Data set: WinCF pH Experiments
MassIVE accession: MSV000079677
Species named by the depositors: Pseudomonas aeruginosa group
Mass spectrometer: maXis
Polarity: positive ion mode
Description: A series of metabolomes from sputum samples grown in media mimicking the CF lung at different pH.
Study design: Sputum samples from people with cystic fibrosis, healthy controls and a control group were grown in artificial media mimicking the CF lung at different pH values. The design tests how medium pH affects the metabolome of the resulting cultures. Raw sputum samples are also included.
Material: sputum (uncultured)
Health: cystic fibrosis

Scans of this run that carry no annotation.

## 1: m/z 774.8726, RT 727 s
"mz","height"
"184.073","999"
"466.533","143"
"186.075","141"
"510.552","134"
"185.076","125"
"164.006","99"
"132.101","86"
"467.542","73"
"270.314","67"
"733.520","67"
"120.971","66"
"147.093","66"
"480.566","64"
"388.300","62"
"389.304","62"
"359.211","60"
"67.996","59"
"183.875","59"
"735.523","57"
"409.261","57"
"746.350","56"
"502.297","55"
"109.100","54"
"372.115","54"
"634.571","54"
"387.288","53"
"482.539","53"
"269.201","51"

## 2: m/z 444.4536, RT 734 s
"mz","height"
"444.454","999"
"107.091","168"
"441.332","136"
"442.314","119"
"134.997","117"
"103.040","114"
"407.762","107"
"343.219","105"
"346.027","105"
"345.248","95"
"347.075","83"
"387.192","83"
"241.061","80"
"317.759","80"
"434.270","78"
"440.735","75"
"403.343","73"
"61.039","70"
"207.133","56"
"401.333","56"

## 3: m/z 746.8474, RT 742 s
"mz","height"
"184.072","999"
"746.849","249"
"744.827","217"
"510.563","138"
"185.073","105"
"466.537","105"
"617.504","83"
"159.037","77"
"708.533","77"
"182.022","73"
"604.519","73"
"605.552","64"
"164.008","59"
"426.160","56"
"145.996","55"
"511.568","53"
"119.084","52"
"213.150","52"
"175.098","50"
"266.935","50"
"618.525","50"
"743.805","50"
"191.106","47"
"646.508","45"
"95.087","44"
"238.144","44"
"148.984","44"
"339.290","44"

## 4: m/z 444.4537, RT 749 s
"mz","height"
"444.454","999"
"154.098","100"
"317.177","76"
"124.083","73"
"428.415","71"
"426.356","69"
"166.095","68"
"118.084","61"
"167.101","60"
"223.142","60"
"218.091","56"
"296.343","56"
"396.196","53"
"427.276","53"
"323.295","52"
"164.921","51"
"352.793","51"
"442.208","51"
"189.127","50"
"422.335","50"
"442.330","50"
"237.148","47"
"384.212","47"
"363.324","46"
"378.313","42"
"277.137","41"
"314.214","36"
"415.237","35"

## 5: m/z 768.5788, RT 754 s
"mz","height"
"184.073","999"
"164.008","345"
"627.531","281"
"510.562","215"
"285.156","166"
"766.827","160"
"253.127","129"
"263.778","123"
"232.115","115"
"511.562","115"
"447.265","105"
"765.789","105"
"383.201","101"
"301.150","98"
"575.299","96"
"239.234","94"
"341.301","94"
"710.529","94"
"482.527","92"
"734.670","92"
"483.510","88"
"560.788","88"
"640.432","88"
"707.507","88"
"185.081","84"
"265.164","84"
"708.516","84"
"482.326","80"

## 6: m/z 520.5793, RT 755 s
"mz","height"
"518.559","999"
"520.580","602"
"270.319","318"
"258.277","203"
"282.312","185"
"240.259","180"
"254.283","174"
"211.175","165"
"478.558","160"
"270.282","153"
"123.120","151"
"217.200","147"
"242.247","144"
"269.309","142"
"135.004","135"
"444.486","135"
"269.037","133"
"198.225","131"
"283.276","131"
"285.301","129"
"323.321","126"
"97.100","124"
"256.265","122"
"268.302","122"
"284.288","122"
"377.259","122"
"120.067","120"
"225.056","115"

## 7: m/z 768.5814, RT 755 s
"mz","height"
"184.072","999"
"494.565","363"
"511.573","205"
"164.005","197"
"146.981","174"
"710.523","122"
"766.821","122"
"301.144","106"
"510.554","106"
"705.494","104"
"350.386","101"
"175.148","98"
"566.536","93"
"512.559","92"
"622.604","92"
"286.309","88"
"706.725","88"
"627.537","84"
"645.543","82"
"124.086","76"
"147.996","76"
"218.917","76"
"480.534","76"
"481.567","76"
"482.522","76"
"710.583","76"
"361.267","74"
"639.442","73"

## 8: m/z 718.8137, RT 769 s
"mz","height"
"184.073","999"
"718.812","519"
"494.561","231"
"339.290","193"
"482.514","175"
"406.300","146"
"132.100","140"
"589.297","138"
"716.798","128"
"97.103","124"
"511.567","124"
"507.314","120"
"510.542","120"
"329.236","118"
"189.165","116"
"167.144","112"
"125.001","110"
"183.136","110"
"416.310","106"
"166.092","104"
"268.299","98"
"309.277","98"
"506.186","96"
"716.696","96"
"703.660","92"
"654.601","90"
"137.955","88"
"716.544","88"

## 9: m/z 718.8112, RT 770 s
"mz","height"
"184.071","999"
"718.807","504"
"716.791","124"
"340.285","123"
"480.544","99"
"494.558","93"
"511.564","93"
"170.969","89"
"152.066","77"
"717.211","77"
"389.195","76"
"339.288","74"
"378.262","73"
"420.053","73"
"605.533","68"
"63.952","67"
"293.284","67"
"536.321","65"
"54.956","63"
"259.122","62"
"264.228","62"
"591.475","62"
"186.180","58"
"481.551","58"
"524.564","56"
"185.067","55"
"253.142","55"
"308.293","55"

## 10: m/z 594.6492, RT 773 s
"mz","height"
"282.314","999"
"538.591","559"
"254.284","509"
"506.560","379"
"464.510","350"
"268.298","336"
"283.315","238"
"594.642","220"
"258.152","181"
"492.551","177"
"510.571","161"
"308.193","151"
"465.515","151"
"284.289","149"
"137.055","140"
"520.588","140"
"491.542","134"
"296.326","130"
"351.134","130"
"539.177","126"
"591.546","126"
"576.662","122"
"226.249","120"
"197.155","118"
"202.103","118"
"257.271","116"
"325.379","114"
"545.384","114"

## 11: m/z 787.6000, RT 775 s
"mz","height"
"184.072","999"
"185.075","118"
"146.978","113"
"494.567","95"
"605.545","75"
"339.287","66"
"510.554","64"
"644.626","54"
"638.429","44"
"732.627","44"
"164.007","42"
"599.309","42"
"218.193","41"
"650.510","41"
"207.996","39"
"215.772","38"
"183.920","37"
"363.407","37"
"481.558","37"
"605.637","37"
"725.507","37"
"729.075","37"
"733.499","37"
"227.948","36"
"428.270","36"
"731.497","36"
"446.394","35"
"512.557","35"

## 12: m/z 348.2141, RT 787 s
"mz","height"
"230.140","999"
"148.088","384"
"231.142","206"
"149.087","145"
"206.135","107"
"124.935","94"
"248.149","94"
"232.809","71"
"124.088","70"
"190.095","70"
"267.139","66"
"229.891","63"
"206.101","59"
"260.812","59"
"106.083","55"
"309.084","55"
"160.089","53"
"264.139","53"
"204.009","52"
"214.102","51"
"232.142","51"
"114.120","49"
"207.118","48"
"189.115","46"
"205.124","46"
"304.152","44"
"213.112","41"
"231.180","39"

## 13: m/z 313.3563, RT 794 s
"mz","height"
"296.328","999"
"297.333","250"
"148.086","195"
"172.089","184"
"254.139","180"
"215.810","148"
"230.140","133"
"165.059","110"
"190.093","108"
"298.342","108"
"189.114","106"
"216.129","106"
"297.039","102"
"217.132","100"
"237.120","100"
"151.102","97"
"228.132","97"
"124.081","93"
"159.087","93"
"255.126","93"
"270.140","91"
"142.951","87"
"253.143","87"
"149.081","85"
"150.099","74"
"192.077","72"
"110.050","70"
"232.145","70"

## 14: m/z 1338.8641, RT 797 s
"mz","height"
"366.139","999"
"168.068","273"
"368.138","166"
"528.194","152"
"204.085","150"
"222.069","150"
"690.253","142"
"973.730","142"
"330.104","138"
"530.177","133"
"529.196","130"
"140.069","128"
"593.456","128"
"546.852","118"
"226.220","113"
"325.670","113"
"1291.955","113"
"772.580","106"
"138.049","101"
"649.655","99"
"365.271","97"
"671.592","97"
"630.615","94"
"1245.335","94"
"792.571","84"
"792.632","82"
"687.203","80"
"972.694","77"

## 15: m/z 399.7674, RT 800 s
"mz","height"
"339.219","999"
"357.234","820"
"331.219","766"
"337.201","492"
"357.754","239"
"355.215","237"
"311.192","220"
"322.217","214"
"340.222","214"
"198.964","200"
"289.123","183"
"354.194","183"
"319.193","181"
"321.210","177"
"313.204","173"
"170.058","167"
"185.024","161"
"104.111","159"
"379.702","159"
"176.941","157"
"355.285","157"
"295.189","155"
"348.244","152"
"107.088","148"
"260.960","146"
"344.844","146"
"321.974","144"
"315.060","142"

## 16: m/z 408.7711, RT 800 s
"mz","height"
"331.213","999"
"313.202","531"
"184.070","489"
"339.217","279"
"335.162","255"
"332.216","223"
"240.028","176"
"340.239","171"
"349.214","171"
"337.207","169"
"355.180","166"
"366.253","159"
"356.177","152"
"181.026","145"
"330.201","144"
"136.933","135"
"407.219","135"
"222.955","134"
"241.922","130"
"321.200","128"
"367.233","125"
"335.193","122"
"297.213","118"
"329.713","118"
"325.145","117"
"357.231","117"
"220.929","115"
"327.154","113"

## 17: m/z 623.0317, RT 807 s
"mz","height"
"623.038","999"
"539.998","519"
"216.954","394"
"172.995","303"
"535.882","303"
"291.933","292"
"477.993","292"
"542.015","292"
"292.157","287"
"436.514","282"
"524.777","282"
"620.790","282"
"478.053","277"
"265.271","272"
"292.929","272"
"298.967","272"
"361.202","267"
"431.119","262"
"510.814","262"
"477.780","257"
"559.019","257"
"138.053","252"
"212.932","252"
"266.961","252"
"282.901","252"
"504.736","252"
"110.023","247"
"376.908","247"

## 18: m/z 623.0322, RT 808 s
"mz","height"
"623.032","999"
"539.998","781"
"557.992","472"
"286.180","440"
"137.060","386"
"395.951","353"
"471.448","353"
"524.144","342"
"187.140","336"
"510.895","320"
"216.093","315"
"438.984","315"
"504.829","315"
"425.007","304"
"353.155","298"
"540.997","298"
"618.953","293"
"211.970","288"
"118.084","277"
"398.241","277"
"351.961","272"
"508.803","272"
"539.555","272"
"442.138","266"
"475.973","266"
"201.118","260"
"597.089","260"
"353.963","255"
